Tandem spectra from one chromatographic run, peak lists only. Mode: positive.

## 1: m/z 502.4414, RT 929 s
191.1797 14
203.1801 13
217.1969 12
229.1942 9
289.2175 12
407.3691 17
425.3767 100
426.3814 33
427.3862 8
485.3951 10

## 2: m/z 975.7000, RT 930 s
261.2200 4
278.2505 4
409.3770 5
410.3881 4
796.6517 22
797.6616 8
814.6686 100
814.8047 5
815.6720 42
816.6652 13

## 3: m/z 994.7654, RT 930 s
261.2227 6
278.2480 7
796.6542 28
797.6597 14
798.6586 10
814.6666 100
815.6702 53
816.6670 33
817.6700 8
976.7219 4

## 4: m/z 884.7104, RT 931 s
261.2193 7
338.3434 8
409.3694 44
410.3709 14
686.6058 12
704.6175 64
705.6225 33
722.6299 100
723.6304 46
866.6730 9

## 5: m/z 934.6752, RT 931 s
471.2378 22
527.3002 46
528.3033 16
637.3004 35
693.3639 59
694.3658 25
731.4149 18
749.4265 100
750.4293 42
805.4875 25

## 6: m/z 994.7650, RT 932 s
261.2223 7
278.2481 6
796.6573 30
797.6599 15
798.6580 10
814.6687 100
815.6708 52
816.6682 35
817.6687 10
976.7232 5

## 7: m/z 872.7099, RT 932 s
395.3530 28
396.3496 5
409.3723 11
674.6098 10
692.6175 74
693.6201 29
694.6262 7
710.6282 100
711.6292 43
712.6318 7

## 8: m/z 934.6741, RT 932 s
471.2385 24
527.3002 50
581.2377 17
637.3004 38
693.3630 62
694.3679 25
749.4254 100
750.4300 43
805.4893 29
806.4888 16

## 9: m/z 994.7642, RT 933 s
261.2224 6
278.2483 5
796.6571 29
797.6597 14
798.6583 9
814.6691 100
815.6730 53
816.6699 34
817.6707 10
976.7225 5

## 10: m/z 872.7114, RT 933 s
313.0900 10
395.3507 32
396.3557 12
584.4876 7
674.6111 10
692.6202 82
693.6243 32
710.6268 100
711.6322 47
712.6370 12

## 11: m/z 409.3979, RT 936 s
95.0848 54
109.1006 62
137.1325 93
149.1326 53
189.1644 53
191.1803 78
203.1799 62
205.1959 100
219.2114 87
229.1955 52

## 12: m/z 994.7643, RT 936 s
261.2213 4
278.2495 5
796.6567 23
797.6596 11
798.6546 6
814.6671 100
815.6705 46
816.6660 33
817.6670 8
976.7184 5

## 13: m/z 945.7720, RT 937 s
451.4146 100
452.4170 34
746.6658 58
747.6663 35
764.6742 81
765.6769 42
766.6803 12
782.6870 22
926.7273 23
927.7282 15

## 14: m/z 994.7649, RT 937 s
261.2212 6
278.2473 4
796.6566 25
797.6627 9
798.6586 6
814.6677 100
815.6698 48
816.6693 30
817.6661 8
976.7104 5

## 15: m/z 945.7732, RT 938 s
451.4146 100
452.4192 32
728.6534 13
746.6634 61
747.6680 33
764.6740 75
765.6781 43
782.6851 23
926.7281 21
927.7294 14

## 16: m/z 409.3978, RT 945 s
95.0848 54
109.1009 69
137.1325 99
149.1325 53
189.1638 49
191.1798 87
203.1799 65
205.1959 100
219.2109 91
229.1956 47

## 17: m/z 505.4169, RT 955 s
189.0939 8
301.2164 21
329.2440 12
357.2462 16
375.2488 8
426.3853 26
471.4020 13
487.3782 14
489.4130 100
490.4199 26

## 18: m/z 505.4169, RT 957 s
191.1772 19
199.1117 9
245.1166 10
301.2130 12
329.2467 10
375.2474 9
426.3800 31
487.3730 16
489.4158 100
490.4164 33

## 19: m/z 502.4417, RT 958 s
109.0992 11
189.1623 9
191.1801 47
192.1828 9
203.1792 17
217.1956 18
221.1909 9
407.3673 16
425.3793 100
426.3832 41

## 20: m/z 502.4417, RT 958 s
189.1642 6
191.1799 48
192.1830 7
203.1795 16
217.1959 15
297.2574 7
407.3652 15
425.3775 100
426.3825 36
485.3962 9

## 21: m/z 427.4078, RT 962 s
109.1009 32
135.1160 29
149.1322 50
163.1488 44
179.1432 35
191.1796 100
205.1953 43
207.1750 29
219.2111 49
409.3816 77

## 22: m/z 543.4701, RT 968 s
95.0870 5
97.1035 5
191.1778 18
203.1749 9
205.1976 7
217.2002 10
407.3626 7
425.3784 100
426.3716 15
485.3958 5

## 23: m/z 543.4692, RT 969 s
107.0848 5
109.1049 5
123.1142 6
191.1793 29
203.1805 11
205.1968 6
407.3689 9
425.3767 100
426.3829 21
467.3881 8

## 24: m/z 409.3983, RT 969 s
95.0849 52
109.1009 64
137.1325 61
149.1326 49
177.1637 74
191.1796 98
203.1793 56
205.1956 100
219.2110 92
231.2108 42

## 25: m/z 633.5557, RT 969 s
83.0215 7
88.0749 100
137.1362 23
217.1981 7
259.2455 6
409.3806 89
410.3815 19
571.4484 7
572.4542 7
601.4846 7

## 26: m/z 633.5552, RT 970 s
88.0751 100
109.1010 10
137.1314 14
147.1190 5
149.1351 6
205.1928 5
259.2446 11
409.3837 73
410.3908 12
571.4498 5

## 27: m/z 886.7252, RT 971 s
280.2636 9
409.3680 46
410.3737 15
688.6246 13
706.6329 79
707.6356 41
708.6367 8
724.6428 100
725.6448 55
726.6520 9

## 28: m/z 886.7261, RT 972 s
280.2640 9
409.3674 40
410.3716 11
688.6229 8
706.6332 74
707.6357 36
708.6400 6
724.6436 100
725.6458 49
726.6500 10

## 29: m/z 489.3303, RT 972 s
95.0859 12
149.1358 14
161.1351 13
189.0910 13
217.1916 14
302.2133 10
409.3884 16
473.4049 11
475.3974 100
476.1594 10

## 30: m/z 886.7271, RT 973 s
280.2644 9
409.3684 40
410.3702 11
688.6230 12
706.6339 82
707.6367 38
708.6412 8
724.6450 100
725.6476 46
726.6509 9

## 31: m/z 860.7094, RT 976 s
662.6049 16
663.6080 7
680.6180 100
681.6177 46
682.6207 9
842.6702 12
843.6698 7

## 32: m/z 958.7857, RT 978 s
465.4292 100
466.4337 34
760.6801 61
761.6837 29
778.6902 68
779.6932 38
796.7023 23
797.7058 10
940.7429 19
941.7436 11

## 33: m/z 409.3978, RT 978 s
95.0848 50
109.1007 56
137.1325 48
149.1323 45
177.1642 82
191.1799 90
203.1797 53
205.1957 100
219.2111 77
231.2108 48

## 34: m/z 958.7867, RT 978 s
465.4297 100
466.4322 31
742.6698 11
760.6808 64
761.6847 34
778.6897 81
779.6940 43
796.6996 25
940.7414 23
941.7442 13

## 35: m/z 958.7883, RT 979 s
465.4305 100
466.4333 32
742.6694 13
760.6806 66
761.6841 34
778.6899 80
779.6944 42
796.7006 25
940.7436 24
941.7458 15

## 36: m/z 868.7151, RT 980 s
278.2456 2
688.6233 15
689.6276 6
706.6325 100
706.7465 2
707.6346 50
708.6396 9

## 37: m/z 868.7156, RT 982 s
688.6221 17
689.6260 7
706.6321 100
707.6364 54
707.7304 2
708.6412 10

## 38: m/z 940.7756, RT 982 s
261.2227 9
278.2487 9
465.4301 84
466.4317 27
760.6842 72
761.6814 30
778.6911 100
779.6942 59
780.6962 10
904.7089 12

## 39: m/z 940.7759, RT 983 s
465.4295 84
466.4342 23
742.6686 12
760.6816 73
761.6811 39
762.6945 9
778.6904 100
779.6951 53
780.6976 11
904.7169 9

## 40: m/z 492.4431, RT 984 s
457.3890 7
458.3976 3
474.4109 4
475.4005 100
476.4017 39
477.4023 13
490.3201 6

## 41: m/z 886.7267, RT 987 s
409.3831 8
410.3857 3
688.6222 18
689.6269 6
706.6320 100
707.6381 47
708.6391 9
868.6840 15
869.6863 8

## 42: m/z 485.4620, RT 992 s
109.1002 20
123.1159 14
135.1150 15
137.1318 24
149.1312 26
175.1465 14
177.1652 25
231.2108 17
409.3810 100
427.3947 29

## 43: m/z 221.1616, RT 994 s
105.0696 39
107.0485 32
107.0867 22
119.0846 34
133.0649 100
135.1160 33
147.0791 53
161.0954 22
175.1519 32
203.1418 82

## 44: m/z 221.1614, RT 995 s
95.0845 26
105.0702 47
107.0493 25
119.0471 21
133.0656 100
135.1153 32
147.0823 48
151.0771 22
175.1479 33
203.1442 74

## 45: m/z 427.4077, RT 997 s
95.0853 25
109.1006 23
123.1164 20
149.1329 29
163.1471 34
191.1797 100
205.1957 32
217.1959 18
219.2107 29
409.3824 39

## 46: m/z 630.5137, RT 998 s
169.0493 14
221.0441 24
239.0556 21
241.0713 100
242.0733 15
297.1335 66
298.1379 12
315.1414 28
371.2071 27
427.2674 11

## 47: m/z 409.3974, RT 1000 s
95.0850 52
109.1007 70
137.1326 89
149.1326 58
189.1643 44
191.1799 100
203.1794 55
205.1955 94
217.1954 47
219.2113 71

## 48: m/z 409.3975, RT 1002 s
95.0848 58
109.1007 71
137.1324 100
149.1323 62
163.1483 46
189.1641 46
191.1797 98
203.1800 66
205.1957 100
219.2112 76

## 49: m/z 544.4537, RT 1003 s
189.1648 53
191.1800 76
203.1798 38
217.1970 40
229.1973 20
249.1849 22
407.3669 100
408.3707 34
467.3888 99
468.3929 30

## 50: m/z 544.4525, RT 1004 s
189.1640 40
191.1796 61
203.1786 27
215.1790 18
217.1951 41
229.1941 18
407.3665 80
408.3712 26
467.3880 100
468.3928 29

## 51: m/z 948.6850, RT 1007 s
429.1916 36
485.2531 55
541.3143 100
542.3154 27
595.2535 28
651.3165 61
707.3779 68
708.3829 29
763.4397 83
764.4459 37

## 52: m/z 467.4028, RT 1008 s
109.0987 23
189.1649 96
191.1792 100
203.1795 70
215.1800 17
217.1950 95
249.1894 23
407.3677 87
408.3713 26
433.2985 55

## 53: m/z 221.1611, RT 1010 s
105.0710 37
119.0486 17
119.0848 19
133.0647 100
133.1037 14
135.1161 15
147.0818 39
151.0761 17
175.1500 27
203.1445 52

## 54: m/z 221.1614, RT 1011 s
105.0691 27
107.0475 23
119.0485 13
119.0860 23
133.0647 100
133.1021 9
147.0810 42
151.0758 15
175.1485 30
203.1418 52

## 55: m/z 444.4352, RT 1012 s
149.1326 35
163.1482 37
191.1799 63
203.1803 36
219.2111 33
409.3831 100
410.3869 36
427.3934 82
428.3968 28
429.4085 27

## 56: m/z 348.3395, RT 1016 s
95.0843 8
97.1027 7
123.1167 7
239.2360 75
240.2456 13
313.2762 100
314.2760 20
330.3081 14
331.2654 7
331.2938 18

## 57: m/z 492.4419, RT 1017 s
171.0157 3
223.1185 3
239.1108 3
457.3900 8
458.3897 4
474.4196 3
475.3997 100
476.4010 39
477.4002 13
478.3996 2

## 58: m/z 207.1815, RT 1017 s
93.0714 5
107.0863 14
109.0990 9
119.0839 11
133.1003 26
135.1164 57
147.1147 17
163.1499 19
189.1650 100
190.1677 16

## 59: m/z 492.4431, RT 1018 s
171.0150 5
223.1192 3
239.1143 3
457.3886 8
458.3916 3
474.4147 3
475.4010 100
476.4019 40
477.4001 12
478.4054 2

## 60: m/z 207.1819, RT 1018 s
95.0835 8
119.0855 16
133.1022 23
135.1166 61
136.1210 10
147.1179 19
149.1318 9
163.1490 19
189.1646 100
190.1673 20

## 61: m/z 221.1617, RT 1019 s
105.0689 34
107.0481 14
119.0844 22
133.0646 100
133.1002 17
135.1162 17
147.0809 40
151.0752 15
175.1486 41
203.1436 57

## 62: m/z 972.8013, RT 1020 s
479.4466 100
480.4486 34
774.6969 59
775.7009 30
792.7094 78
793.7072 34
810.7175 18
811.7211 12
954.7590 16
955.7643 12

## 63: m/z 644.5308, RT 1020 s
167.0703 4
213.0770 100
214.0802 12
229.0714 9
253.0713 7
309.1341 4
325.2014 10
343.2123 5
455.3368 21
456.3405 6

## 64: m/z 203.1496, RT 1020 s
105.0699 45
107.0476 33
109.0992 28
119.0865 26
133.0655 100
147.0851 23
159.1208 13
161.0957 16
175.1474 19
185.1351 14

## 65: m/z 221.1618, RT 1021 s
105.0694 34
107.0489 16
119.0489 15
119.0853 29
133.0649 100
133.1019 18
135.1169 18
147.0808 53
175.1481 38
203.1433 61

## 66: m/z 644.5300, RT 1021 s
139.0755 4
213.0771 100
214.0802 11
231.0870 4
253.0716 8
309.1339 6
325.2008 11
343.2130 6
455.3369 23
456.3399 7

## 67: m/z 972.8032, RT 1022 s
479.4457 100
480.4505 32
756.6857 11
774.6973 63
775.7015 26
792.7083 74
793.7124 37
810.7163 23
954.7612 18
955.7643 11

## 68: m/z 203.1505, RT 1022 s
81.0700 11
105.0700 30
107.0479 48
119.0854 22
133.0655 100
133.1017 21
147.0791 72
147.1170 19
161.0948 29
175.1473 20

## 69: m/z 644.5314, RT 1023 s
211.0615 7
213.0770 100
214.0797 12
231.0874 6
253.0714 11
309.1325 6
325.2020 13
343.2129 9
455.3375 24
456.3403 6

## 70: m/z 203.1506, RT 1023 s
91.0524 17
95.0887 15
105.0699 31
107.0505 26
107.0868 9
119.0840 39
121.0971 11
133.0653 100
147.0816 43
161.1315 21

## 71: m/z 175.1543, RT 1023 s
100.1284 32
107.0882 35
119.0841 100
120.0851 30
133.1028 76
133.9228 20
135.9413 20
147.0745 26
147.1155 41
152.9715 22

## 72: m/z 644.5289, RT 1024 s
193.0509 5
211.0603 16
213.0767 100
214.0797 11
229.0709 6
253.0718 10
325.2004 10
343.2113 8
455.3375 26
456.3393 8

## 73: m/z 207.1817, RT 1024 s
119.0862 10
133.1044 16
135.1161 48
135.1371 7
136.1205 7
137.0952 7
147.1181 10
163.1474 11
189.1638 100
190.1684 14

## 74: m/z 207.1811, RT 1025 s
107.0855 10
119.0842 9
133.1003 16
135.1168 48
147.1170 12
149.1321 5
151.1137 9
163.1483 14
189.1647 100
190.1681 16

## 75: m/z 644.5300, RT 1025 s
193.0507 15
211.0604 30
213.0762 100
214.0808 13
229.0714 12
253.0707 17
309.1316 7
325.2014 9
455.3359 23
456.3402 7

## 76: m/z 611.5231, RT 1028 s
109.1000 30
121.1009 26
135.1158 38
149.1327 45
175.1473 29
177.1639 47
191.1793 25
203.1780 26
425.3770 100
426.3765 35

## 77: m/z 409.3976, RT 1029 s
95.0847 33
109.1004 42
137.1321 31
149.1325 50
163.1481 39
191.1797 100
203.1793 34
205.1950 60
217.1948 33
219.2109 64

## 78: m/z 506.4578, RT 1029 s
165.0542 5
237.1337 3
471.4050 8
475.4003 4
489.4140 100
490.4182 42
491.4158 15

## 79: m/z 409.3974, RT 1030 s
95.0849 31
109.1007 43
137.1324 27
149.1323 52
163.1482 35
191.1801 100
203.1791 33
205.1951 62
217.1960 33
219.2109 55

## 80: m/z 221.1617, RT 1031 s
105.0690 26
107.0483 14
119.0849 25
133.0649 100
133.1009 17
135.1170 23
147.0803 39
151.0740 12
175.1481 43
203.1430 52

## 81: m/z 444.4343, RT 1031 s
109.1005 15
149.1327 21
191.1792 58
203.1792 17
205.1949 30
217.1948 15
409.3832 100
410.3861 39
425.3773 14
427.3929 26

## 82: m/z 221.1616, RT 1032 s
105.0690 35
107.0489 17
119.0847 33
133.0645 100
133.0999 21
135.1170 23
147.0802 46
151.0753 13
175.1478 45
203.1425 66

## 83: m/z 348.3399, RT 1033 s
85.1044 8
95.0850 9
123.1112 8
230.1479 9
239.2364 54
240.2383 20
313.2707 100
314.2753 8
330.3243 9
331.2902 18

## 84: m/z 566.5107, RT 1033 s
109.1004 28
149.1321 14
191.1792 52
217.1960 14
271.2410 16
409.3822 100
410.3865 36
547.4382 36
548.4391 29
549.4498 19

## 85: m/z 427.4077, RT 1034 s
109.1002 48
135.1162 45
149.1318 55
163.1482 47
191.1802 100
203.1798 66
205.1949 46
217.1961 48
409.3816 68
425.3777 85

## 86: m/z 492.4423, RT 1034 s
171.0140 4
223.1183 3
239.1162 3
457.3882 9
458.3883 3
474.4141 2
475.3996 100
476.4008 41
477.3997 13
490.4142 2

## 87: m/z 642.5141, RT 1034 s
165.0554 4
193.0511 9
211.0607 100
212.0632 12
213.0749 9
229.0707 15
323.1853 14
341.1965 12
453.3195 15
454.3224 5

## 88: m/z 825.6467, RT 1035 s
334.1652 31
335.1694 7
350.1602 6
352.1756 100
353.1783 16
464.2987 32
465.3010 8
576.4241 6
636.4465 10
748.5758 6

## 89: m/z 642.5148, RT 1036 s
193.0484 8
211.0602 100
212.0654 10
213.0759 15
229.0708 28
250.1071 8
268.1188 12
323.1854 11
341.1965 14
453.3202 15

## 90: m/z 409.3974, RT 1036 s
95.0846 30
109.1006 42
137.1321 28
149.1325 55
163.1480 35
191.1801 100
203.1798 36
205.1955 59
217.1957 30
219.2110 49

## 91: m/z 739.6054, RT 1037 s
251.0919 8
269.1018 11
306.1350 7
308.1497 100
309.1514 15
326.1596 33
327.1626 7
438.2843 32
439.2890 8
550.4083 18

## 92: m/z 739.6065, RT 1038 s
251.0921 25
269.1029 16
308.1495 100
309.1528 17
311.1136 9
326.1594 32
438.2860 29
439.2894 7
550.4082 16
551.4119 6

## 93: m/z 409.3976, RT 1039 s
95.0850 24
109.1005 38
123.1164 22
149.1325 49
163.1480 26
191.1798 100
203.1801 34
205.1956 63
217.1954 30
219.2108 39

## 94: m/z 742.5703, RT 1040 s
251.0920 100
252.0970 13
269.1025 46
308.1495 34
309.1532 16
311.1129 47
326.1593 10
381.2268 17
423.2367 11
553.3721 27

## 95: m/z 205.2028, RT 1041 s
81.0670 4
93.0684 9
95.0841 17
109.1005 15
121.1006 27
123.1185 12
135.1164 48
149.1324 100
150.1353 10
163.1474 14

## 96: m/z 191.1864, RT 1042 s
81.0698 11
93.0700 13
95.0845 66
97.0988 11
107.0845 34
109.1002 29
121.1013 100
122.1039 10
135.1167 70
149.1312 20

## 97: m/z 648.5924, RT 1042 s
137.1322 14
163.1485 14
191.1788 12
203.1799 12
205.1589 10
205.1950 13
223.1700 42
229.1954 22
409.3826 100
410.3856 34

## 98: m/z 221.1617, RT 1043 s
105.0693 30
107.0483 18
119.0849 24
133.0648 100
133.0998 14
135.1162 17
147.0809 48
151.0748 19
175.1483 36
203.1430 61

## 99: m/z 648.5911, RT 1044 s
109.1008 9
137.1326 14
163.1477 11
191.1793 10
205.1952 12
217.1949 9
223.1702 37
229.1956 21
409.3829 100
410.3844 33

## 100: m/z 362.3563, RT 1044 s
77.0032 7
93.0352 21
117.0735 7
313.2934 14
327.2719 17
327.3093 7
330.3174 43
331.3097 21
345.3174 100
346.3204 29

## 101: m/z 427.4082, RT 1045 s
109.1004 26
135.1169 17
149.1326 28
163.1479 23
191.1799 100
203.1802 17
205.1951 47
217.1953 17
219.2110 20
409.3820 43

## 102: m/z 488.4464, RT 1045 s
89.0231 27
113.1322 26
117.0175 7
135.0286 100
201.1481 6
247.1540 38
359.2777 22
409.3832 11
471.4052 19
472.4081 6

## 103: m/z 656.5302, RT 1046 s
179.0684 3
197.0809 5
207.0663 3
225.0767 100
226.0799 13
243.0850 4
337.2041 6
355.2098 5
467.3357 21
468.3406 7

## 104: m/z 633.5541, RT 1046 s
109.1005 7
137.1319 12
189.1640 10
191.1779 9
203.1814 9
205.1914 13
229.1964 14
409.3827 100
410.3863 18
601.4817 23

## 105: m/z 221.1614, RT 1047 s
95.0855 11
105.0688 29
107.0478 13
119.0505 11
119.0838 29
133.0653 100
133.0992 10
147.0799 43
175.1481 40
203.1440 59

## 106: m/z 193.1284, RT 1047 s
91.0547 11
105.0698 47
107.0484 17
107.0849 16
119.0857 13
133.0639 100
133.0981 13
134.0693 13
147.1166 94
175.1112 95

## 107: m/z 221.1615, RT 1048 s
105.0686 34
107.0483 25
119.0853 29
133.0644 100
133.1011 23
135.1160 22
147.0801 57
175.1475 45
203.1427 62
221.1578 22

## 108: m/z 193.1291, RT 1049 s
105.0696 36
107.0482 11
107.0832 11
119.0479 10
119.0859 22
133.0643 100
134.0676 12
147.1168 52
175.1128 71
176.1139 12

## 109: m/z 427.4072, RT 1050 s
95.0847 28
109.1005 30
149.1341 31
163.1482 29
191.1797 100
203.1783 23
205.1958 42
217.1937 24
219.2096 23
409.3820 58

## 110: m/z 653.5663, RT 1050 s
225.0766 19
243.0863 9
262.1078 19
264.1238 100
265.1266 16
280.1183 26
282.1342 59
283.1378 10
355.2131 7
394.2577 15

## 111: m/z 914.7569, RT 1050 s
280.2636 8
437.3978 43
438.4017 13
716.6548 9
734.6650 69
735.6671 33
736.6716 7
752.6753 100
753.6786 53
754.6815 11

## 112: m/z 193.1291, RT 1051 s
105.0696 39
107.0497 10
107.0857 9
109.1003 10
119.0487 7
119.0848 19
133.0650 100
147.1161 71
175.1126 87
176.1154 8

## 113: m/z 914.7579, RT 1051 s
280.2663 7
437.3968 39
438.4015 10
716.6498 7
734.6644 76
735.6686 38
736.6740 8
752.6745 100
753.6782 52
754.6823 11

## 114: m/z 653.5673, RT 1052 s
225.0759 36
243.0864 15
262.1080 41
264.1236 100
265.1267 16
280.1183 48
281.1209 12
282.1338 67
392.2418 14
394.2568 16

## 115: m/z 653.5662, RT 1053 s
192.1383 9
225.0759 11
262.1078 18
264.1241 100
265.1270 15
280.1182 19
282.1338 66
283.1376 11
392.2420 6
394.2582 17

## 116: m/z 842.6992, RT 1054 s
262.2539 3
280.2627 5
424.3783 2
662.6078 13
663.6129 7
680.6180 100
681.6215 48
682.6251 8

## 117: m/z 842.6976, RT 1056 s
262.2528 2
280.2639 5
662.6058 14
663.6115 6
680.6184 100
681.6223 49
682.6206 9

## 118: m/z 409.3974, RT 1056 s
95.0851 52
109.1007 61
137.1324 68
149.1324 53
163.1480 42
191.1801 88
203.1801 48
205.1958 82
219.2113 100
231.2113 44

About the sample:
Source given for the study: eudicotyledons
Acquired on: Maxis II q-TOF
Preparation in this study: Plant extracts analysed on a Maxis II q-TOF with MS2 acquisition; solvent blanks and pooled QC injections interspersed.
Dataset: Various plant parts
